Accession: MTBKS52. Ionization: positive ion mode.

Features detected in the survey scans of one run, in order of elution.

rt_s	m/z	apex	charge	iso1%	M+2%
781	141.982	3.7e1	-	-	-
781	284.891	1.1e1	-	-	-
781	100.959	7.1e0	-	-	-
782	153.973	1.0e1	-	-	-
782	113.020	2.7e1	-	-	-
782	145.955	2.1e1	-	-	-
782	509.250	1.9e1	-	-	-
782	128.948	9.1e0	-	-	-
783	531.363	3.8e1	-	-	-
783	125.967	7.1e0	-	-	-
783	163.990	6.1e0	-	-	-
783	895.431	4.1e1	-	-	-
783	140.999	2.7e1	-	-	-
783	874.439	1.0e1	-	-	-
784	711.416	2.9e1	-	-	-
784	531.238	2.6e1	-	-	-
784	549.375	1.7e1	-	-	-
784	489.228	7.1e0	-	-	-
784	117.966	1.4e1	-	-	-
784	532.361	1.3e1	-	-	-
784	659.321	1.2e1	-	-	-
785	115.971	2.8e1	-	-	-
786	165.986	1.9e1	-	-	-
786	184.983	4.4e1	-	-	-
786	241.876	2.2e1	-	-	-
786	100.017	1.4e1	-	-	-
786	158.009	6.1e0	-	-	-
787	110.020	2.4e1	-	-	-
787	101.514	1.1e1	-	-	-
787	110.522	6.1e0	-	-	-
788	113.521	6.1e0	-	-	-
789	115.969	2.8e1	-	-	-
789	509.271	1.2e1	-	-	-
790	243.871	2.4e1	-	-	-
790	137.965	1.0e1	-	-	-
790	101.010	6.1e0	-	-	-
791	417.216	2.1e1	-	-	-
791	154.970	1.7e1	-	-	-
792	125.982	1.0e1	-	-	-
792	143.961	4.6e1	-	-	-
